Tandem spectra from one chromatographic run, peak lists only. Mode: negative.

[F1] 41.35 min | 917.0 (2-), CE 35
Large (>10%) at m/z 578.9; 636.5; 795.1; 843.8; 852.7; 886.3; 886.9; 899.7; 908.5; 1217.6; 1687.8; 1688.8.
Small (<10%) at m/z 749.9; 871.5; 872.2; 894.8; 1590.8; 1670.8.

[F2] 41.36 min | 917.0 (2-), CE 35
Large (>10%) at m/z 579.1; 750.4; 758.5; 795.3; 843.8; 844.5; 852.5; 853.2; 886.7; 895.4; 899.7; 900.6; 908.4; 1217.6; 1687.6; 1688.7; 1689.7.
Small (<10%) at m/z 1590.9.

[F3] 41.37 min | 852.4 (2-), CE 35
Large (>10%) at m/z 354.3; 469.4; 505.4; 514.6; 685.2; 694.1; 795.2; 796.1; 834.6; 843.4; 844.1; 1217.5; 1218.7.
Small (<10%) at m/z 456.9; 636.7; 835.5; 1011.5; 1029.5.

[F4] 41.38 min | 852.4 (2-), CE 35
Large (>10%) at m/z 354.4; 505.4; 514.5; 685.1; 694.1; 795.2; 834.7; 843.4; 844.1; 1011.6; 1217.6; 1218.6.
Small (<10%) at m/z 451.3; 457.0; 469.3; 681.5; 764.4; 914.4.

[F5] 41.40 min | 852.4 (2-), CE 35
Large (>10%) at m/z 354.3; 456.8; 469.2; 505.5; 514.5; 636.7; 681.4; 684.9; 694.0; 795.0; 795.6; 834.7; 843.4; 844.1; 914.6; 1011.4; 1217.5; 1218.6.

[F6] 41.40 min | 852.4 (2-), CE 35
Large (>10%) at m/z 354.3; 514.5; 685.1; 795.2; 796.0; 834.6; 843.6; 1217.6; 1218.6.
Small (<10%) at m/z 457.0; 505.6; 636.8; 681.6; 694.5; 835.6; 914.5; 1029.6; 1219.6.

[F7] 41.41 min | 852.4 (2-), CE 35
Large (>10%) at m/z 354.3; 514.5; 685.1; 795.3; 796.2; 834.7; 843.5; 844.1; 1217.5; 1218.6.
Small (<10%) at m/z 469.3; 505.6; 693.9; 694.6; 835.5; 914.5; 1029.5; 1219.6.

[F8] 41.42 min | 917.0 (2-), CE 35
Large (>10%) at m/z 570.4; 795.2; 835.6; 843.8; 852.8; 886.8; 899.3; 900.0; 908.6; 1217.5; 1688.8.
Small (<10%) at m/z 578.9; 636.6; 812.7; 824.5; 834.3; 1669.7; 1687.7.

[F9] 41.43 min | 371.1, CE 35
Large (>10%) at m/z 249.1.
Small (<10%) at m/z 353.2.

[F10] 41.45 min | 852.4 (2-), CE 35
Large (>10%) at m/z 354.3; 505.5; 514.5; 636.7; 685.2; 694.2; 795.2; 843.6; 1217.5; 1218.6.
Small (<10%) at m/z 456.9; 469.3; 681.6; 834.2; 835.1; 914.5; 1011.6; 1029.5.

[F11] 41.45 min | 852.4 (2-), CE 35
Large (>10%) at m/z 354.3; 514.6; 685.2; 694.1; 795.2; 796.1; 834.7; 843.6; 1217.6; 1218.7.
Small (<10%) at m/z 451.3; 469.4; 505.5; 636.8; 729.8; 914.5; 1011.6; 1029.5.

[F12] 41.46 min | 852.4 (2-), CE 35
Large (>10%) at m/z 354.2; 514.5; 694.1; 795.0; 795.7; 834.7; 843.7; 1217.6; 1218.6.
Small (<10%) at m/z 469.3; 505.6; 681.7; 684.9; 685.6; 835.5; 844.7; 914.5; 1219.6.

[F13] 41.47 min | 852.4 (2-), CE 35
Large (>10%) at m/z 514.8; 795.6; 835.3; 844.2; 1218.6.
Small (<10%) at m/z 354.2; 469.3; 505.9; 515.5; 636.9; 685.5; 694.4; 695.0; 786.5; 796.6; 1030.6; 1217.6; 1219.6.

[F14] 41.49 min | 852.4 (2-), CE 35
Large (>10%) at m/z 354.3; 514.6; 694.2; 795.3; 796.2; 834.7; 843.6; 1217.6; 1218.5.
Small (<10%) at m/z 457.0; 469.4; 505.4; 682.0; 685.1; 835.6; 844.5; 914.5; 1219.6.

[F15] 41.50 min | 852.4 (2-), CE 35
Large (>10%) at m/z 514.4; 515.1; 685.5; 694.4; 795.8; 796.7; 843.9; 844.6; 1217.7; 1218.6; 1219.9.
Small (<10%) at m/z 354.3; 457.0; 572.4; 667.3; 682.1; 695.1; 835.2.

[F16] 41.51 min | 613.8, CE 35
Large (>10%) at m/z 272.3; 385.8; 415.1; 421.2; 427.2; 464.1; 482.1; 489.1; 504.5; 509.0; 532.1; 567.3; 568.2; 569.5; 583.3; 584.5; 595.7; 604.8.

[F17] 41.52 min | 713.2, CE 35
Large (>10%) at m/z 425.3; 513.3; 545.2; 613.3; 667.5; 668.5; 683.4; 704.0.
Small (<10%) at m/z 472.5; 487.4; 508.2; 568.4; 585.3; 587.5; 641.4; 685.9; 690.3; 695.5.

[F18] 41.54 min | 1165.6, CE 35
Large (>10%) at m/z 670.6; 727.5; 939.7; 1036.6; 1123.7; 1147.6; 1148.6.
Small (<10%) at m/z 710.5; 804.6; 840.5; 1019.6; 1050.7; 1105.6; 1130.3; 1143.0.

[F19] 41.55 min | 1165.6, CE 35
Large (>10%) at m/z 670.4; 1036.6; 1037.6; 1123.6; 1124.6; 1147.6; 1148.6; 1149.6.
Small (<10%) at m/z 727.5; 804.5; 805.4; 939.6; 940.7; 1006.0; 1019.5; 1105.7; 1106.7; 1131.7.

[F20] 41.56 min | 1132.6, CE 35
Large (>10%) at m/z 1070.5; 1088.5; 1114.5.
Small (<10%) at m/z 455.4; 614.4; 658.5; 676.2; 930.3; 1013.3; 1100.7; 1103.0; 1113.7; 1117.2; 1121.9.

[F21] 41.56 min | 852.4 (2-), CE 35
Large (>10%) at m/z 354.3; 514.5; 685.2; 694.3; 795.4; 796.0; 796.9; 835.4; 844.0; 844.6; 1218.6.
Small (<10%) at m/z 457.1; 469.3; 470.2; 505.8; 765.3; 836.1; 1219.7.

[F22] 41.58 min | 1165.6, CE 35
Large (>10%) at m/z 670.5; 727.5; 804.6; 939.6; 1036.6; 1105.6; 1123.6; 1130.6; 1147.7; 1148.6.
Small (<10%) at m/z 840.5; 994.7; 1019.4; 1050.7; 1147.0.

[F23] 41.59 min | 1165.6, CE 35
Large (>10%) at m/z 670.4; 727.5; 804.6; 1036.6; 1037.6; 1123.6; 1124.6; 1147.6; 1148.6; 1149.6.
Small (<10%) at m/z 805.6; 939.6; 1006.0; 1019.7; 1105.5; 1106.6; 1130.6; 1131.7.

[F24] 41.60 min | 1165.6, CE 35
Large (>10%) at m/z 1037.6; 1038.7; 1124.6; 1125.7; 1148.6; 1149.6; 1150.6.
Small (<10%) at m/z 670.6; 671.5; 727.5; 728.4; 805.5; 841.4; 940.7; 1036.6; 1106.8; 1131.7.

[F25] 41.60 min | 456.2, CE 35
Large (>10%) at m/z 396.2.
Small (<10%) at m/z 410.3.

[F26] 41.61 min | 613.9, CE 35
Large (>10%) at m/z 356.0; 413.3; 470.3; 482.4; 484.6; 497.4; 498.3; 513.4; 514.3; 530.0; 547.1; 569.1; 584.4; 599.3.
Small (<10%) at m/z 410.4; 468.4; 564.4; 595.8.

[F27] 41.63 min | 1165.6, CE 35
Large (>10%) at m/z 670.5; 727.5; 804.5; 939.6; 1036.7; 1105.6; 1123.7; 1130.6; 1147.6; 1148.6.
Small (<10%) at m/z 921.6; 994.6; 1019.6.

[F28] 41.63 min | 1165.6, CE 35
Large (>10%) at m/z 670.5; 727.4; 804.4; 939.6; 1036.6; 1037.7; 1123.6; 1124.6; 1147.6; 1148.6; 1149.6.
Small (<10%) at m/z 671.4; 728.4; 805.6; 1105.6; 1106.6; 1130.6; 1131.7.

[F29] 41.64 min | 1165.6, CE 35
Large (>10%) at m/z 728.5; 805.6; 1037.6; 1038.6; 1124.6; 1125.8; 1148.6; 1149.6; 1150.7.
Small (<10%) at m/z 670.5; 671.5; 727.3; 940.6; 1020.6; 1036.7; 1106.7; 1107.6; 1131.6.

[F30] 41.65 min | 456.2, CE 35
Large (>10%) at m/z 396.3; 410.2.

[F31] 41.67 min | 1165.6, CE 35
Large (>10%) at m/z 670.5; 671.5; 728.3; 841.8; 904.5; 940.3; 1037.6; 1038.5; 1124.7; 1125.8; 1148.6; 1149.7; 1150.7.
Small (<10%) at m/z 805.6; 922.7; 974.6; 1020.4; 1135.4.

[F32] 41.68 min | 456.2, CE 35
Large (>10%) at m/z 396.2.
Small (<10%) at m/z 410.3.

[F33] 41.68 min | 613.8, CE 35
Large (>10%) at m/z 458.3; 469.4; 483.4; 513.1; 549.4; 554.0; 567.3; 568.8; 569.8; 577.3; 578.0; 583.1; 584.5; 595.2; 596.4; 597.1; 598.3; 605.0.

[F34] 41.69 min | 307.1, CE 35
Large (>10%) at m/z 145.0; 261.1; 289.1.
Small (<10%) at m/z 99.2; 112.7; 179.1; 181.0; 186.7; 211.2; 252.9; 263.0; 271.0; 287.0.

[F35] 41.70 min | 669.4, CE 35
Large (>10%) at m/z 284.2; 425.2; 639.5; 651.4.
Small (<10%) at m/z 296.2; 314.3; 508.2; 520.3; 579.5; 626.4; 659.8; 660.4.

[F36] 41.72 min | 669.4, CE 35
Large (>10%) at m/z 284.2; 314.2; 639.5; 651.4.
Small (<10%) at m/z 395.3; 425.3; 520.4; 607.5.

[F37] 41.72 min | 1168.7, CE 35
Large (>10%) at m/z 672.5; 806.5; 941.6; 1037.5; 1038.6; 1039.6; 1125.5; 1126.6; 1132.4; 1149.7; 1150.6; 1151.7.
Small (<10%) at m/z 729.6; 940.3; 1107.1; 1107.9; 1133.6; 1146.8.

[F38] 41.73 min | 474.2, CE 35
Large (>10%) at m/z 414.3; 456.1.
Small (<10%) at m/z 396.3; 438.2.

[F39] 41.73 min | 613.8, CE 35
Large (>10%) at m/z 257.4; 261.4; 402.3; 451.0; 475.0; 483.1; 492.6; 499.4; 513.4; 554.2; 567.0; 577.1; 578.1; 584.4; 592.4; 595.7; 596.4; 598.8.

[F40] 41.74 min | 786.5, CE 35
Large (>10%) at m/z 419.3; 699.5; 704.2; 719.3; 742.4; 764.0; 764.9; 768.3; 769.2; 777.1.
Small (<10%) at m/z 283.3; 534.6; 723.6; 731.2; 756.3; 771.0.

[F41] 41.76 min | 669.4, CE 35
Large (>10%) at m/z 284.3; 314.2; 639.5; 651.5.
Small (<10%) at m/z 508.2; 632.7; 633.4; 646.8; 647.6.

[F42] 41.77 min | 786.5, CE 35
Large (>10%) at m/z 419.4; 698.9; 699.5; 719.0; 742.4; 743.4; 764.5; 768.4.
Small (<10%) at m/z 279.3; 281.2; 626.1; 693.6; 695.9; 704.4; 705.1; 741.1; 756.4; 776.7.

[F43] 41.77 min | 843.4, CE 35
Large (>10%) at m/z 580.3; 812.6; 821.4; 822.1.
Small (<10%) at m/z 581.5; 761.9; 797.6; 799.2; 813.7.

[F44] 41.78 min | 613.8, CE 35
Large (>10%) at m/z 398.5; 449.2; 494.5; 495.4; 513.4; 520.5; 523.3; 532.3; 546.1; 554.2; 567.3; 571.0; 577.1; 584.4; 591.5; 595.4; 596.4; 604.5.

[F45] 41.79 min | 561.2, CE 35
Large (>10%) at m/z 275.0; 292.0; 444.2; 445.4; 446.4; 496.7; 501.2; 514.5; 515.4; 516.5; 525.2; 526.1; 529.2; 530.5; 534.8; 542.5; 543.3; 551.4.

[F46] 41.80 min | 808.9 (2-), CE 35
Large (>10%) at m/z 728.0; 764.0; 778.6; 790.5.
Small (<10%) at m/z 628.4; 719.4; 749.0; 763.2; 779.3; 799.9.

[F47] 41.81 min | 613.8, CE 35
Large (>10%) at m/z 321.4; 342.5; 364.4; 449.4; 475.2; 499.2; 551.4; 567.4; 568.4; 571.2; 577.3; 582.5; 584.4; 591.2; 595.3; 596.3; 599.3; 604.5.

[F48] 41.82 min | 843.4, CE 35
Large (>10%) at m/z 812.4; 821.3; 822.0.
Small (<10%) at m/z 580.4; 761.8; 813.1; 825.4.

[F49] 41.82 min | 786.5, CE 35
Large (>10%) at m/z 283.5; 417.3; 699.6; 742.5; 764.2.
Small (<10%) at m/z 281.4; 282.4; 419.4; 437.2; 705.1; 718.9; 719.5; 741.4; 767.6; 768.4; 777.3.

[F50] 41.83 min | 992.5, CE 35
Large (>10%) at m/z 787.7; 891.5; 904.7; 948.5; 970.7; 975.4; 977.5; 978.1.
Small (<10%) at m/z 693.3; 694.5; 778.3; 791.3; 927.2; 955.8; 961.9; 971.7; 973.3; 974.3.

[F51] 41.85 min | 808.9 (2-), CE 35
Large (>10%) at m/z 728.0; 763.9; 778.9; 790.5.
Small (<10%) at m/z 749.0; 769.8; 791.3.

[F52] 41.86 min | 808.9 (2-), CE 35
Large (>10%) at m/z 728.1; 764.0; 778.9; 791.1.
Small (<10%) at m/z 749.0; 770.0.

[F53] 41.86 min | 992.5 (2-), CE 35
Large (>10%) at m/z 420.5; 787.3; 891.5; 904.5; 948.5; 962.3; 970.6; 971.7; 973.8; 977.8; 1193.6; 1940.8; 1978.9.
Small (<10%) at m/z 796.7; 797.6; 955.4; 957.1; 1194.5.

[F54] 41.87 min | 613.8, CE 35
Large (>10%) at m/z 240.2; 322.1; 360.1; 469.2; 470.2; 483.1; 486.9; 534.3; 549.3; 558.5; 566.8; 568.2; 570.4; 577.2; 595.2; 596.6; 597.2; 599.2.

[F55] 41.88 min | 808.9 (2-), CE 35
Large (>10%) at m/z 728.4; 764.0; 764.6; 779.2; 788.2.
Small (<10%) at m/z 748.9; 749.7; 765.8; 770.6; 779.9; 791.3.

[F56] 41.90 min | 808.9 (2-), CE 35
Large (>10%) at m/z 727.9; 764.1; 778.9.
Small (<10%) at m/z 770.1; 790.8.

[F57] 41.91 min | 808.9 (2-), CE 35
Large (>10%) at m/z 763.9; 764.6; 778.9; 791.1.
Small (<10%) at m/z 728.0; 728.6; 749.2; 770.0; 779.6; 791.8.

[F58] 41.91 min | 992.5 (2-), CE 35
Large (>10%) at m/z 891.4; 904.5; 948.0; 948.6; 955.9; 961.8; 970.5; 971.4; 974.2; 977.8; 1193.7.
Small (<10%) at m/z 788.0; 829.5; 911.1; 911.8; 969.6; 972.0; 1292.6.

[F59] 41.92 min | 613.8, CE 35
Large (>10%) at m/z 403.4; 405.2; 428.2; 469.1; 469.8; 484.1; 486.3; 567.3; 569.0; 570.1; 577.2; 582.0; 584.3; 595.5; 596.3; 600.2; 604.8; 614.1.

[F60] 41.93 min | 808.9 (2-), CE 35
Large (>10%) at m/z 764.4; 765.1; 779.4.
Small (<10%) at m/z 728.4; 749.5; 770.4; 780.2; 787.9; 791.7.

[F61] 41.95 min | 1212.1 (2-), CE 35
Large (>10%) at m/z 1190.1; 1190.7.
Small (<10%) at m/z 982.6; 1175.5; 1995.5.

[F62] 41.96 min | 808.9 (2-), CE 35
Large (>10%) at m/z 728.0; 764.1; 779.1.
Small (<10%) at m/z 791.3.

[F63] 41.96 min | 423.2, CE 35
Large (>10%) at m/z 125.0; 187.1; 253.2; 261.2; 405.3.
Small (<10%) at m/z 169.1; 173.0; 211.1; 377.0.

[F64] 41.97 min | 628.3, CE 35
Large (>10%) at m/z 538.4; 568.4.
Small (<10%) at m/z 466.4; 584.4; 592.2; 610.0.

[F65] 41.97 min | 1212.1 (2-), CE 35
Large (>10%) at m/z 1190.1.
Small (<10%) at m/z 982.4.

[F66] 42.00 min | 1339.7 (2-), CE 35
Large (>10%) at m/z 1277.9; 1299.8; 1308.9; 1317.9; 1321.8.
Small (<10%) at m/z 1074.7; 1083.6; 1286.9; 1312.9; 1681.8; 1992.7.

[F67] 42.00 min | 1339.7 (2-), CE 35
Large (>10%) at m/z 1278.3; 1287.3; 1300.4; 1309.3; 1318.1; 1322.3.
Small (<10%) at m/z 1075.2; 1084.1; 1313.1; 1318.9.

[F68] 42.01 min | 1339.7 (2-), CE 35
Large (>10%) at m/z 1286.7; 1299.6; 1308.7; 1317.5; 1321.6; 1997.4.
Small (<10%) at m/z 1043.6; 1074.3; 1083.6; 1123.7; 1277.7.

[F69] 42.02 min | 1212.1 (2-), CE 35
Large (>10%) at m/z 1190.1; 1190.7.
Small (<10%) at m/z 982.6; 1181.5; 1884.3.

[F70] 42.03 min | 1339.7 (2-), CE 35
Large (>10%) at m/z 1287.9; 1300.3; 1309.5; 1318.4; 1322.2; 1322.9.
Small (<10%) at m/z 1075.0; 1278.4; 1301.2; 1313.4.

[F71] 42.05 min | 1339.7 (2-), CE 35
Large (>10%) at m/z 1286.9; 1299.9; 1308.9; 1317.9; 1321.8.
Small (<10%) at m/z 1074.7; 1277.5; 1312.8.

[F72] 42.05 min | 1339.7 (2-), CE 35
Large (>10%) at m/z 1278.1; 1287.2; 1299.6; 1300.3; 1308.6; 1309.3; 1318.4; 1322.1; 1927.7.
Small (<10%) at m/z 1075.3; 1278.8; 1313.0; 1317.6.

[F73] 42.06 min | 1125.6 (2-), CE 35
Large (>10%) at m/z 1103.8.

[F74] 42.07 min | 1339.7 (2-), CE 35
Large (>10%) at m/z 1286.6; 1299.6; 1308.6; 1317.6; 1321.6; 1940.1.
Small (<10%) at m/z 1074.5; 1258.2; 1262.1; 1277.7; 1290.7; 1312.9; 1681.7; 1717.7.

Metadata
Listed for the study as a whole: food metagenome, blank sample
Instrument: LTQ-FT (Thermo Fisher Scientific)
Sample: food: Bread; organism: food metagenome
Title: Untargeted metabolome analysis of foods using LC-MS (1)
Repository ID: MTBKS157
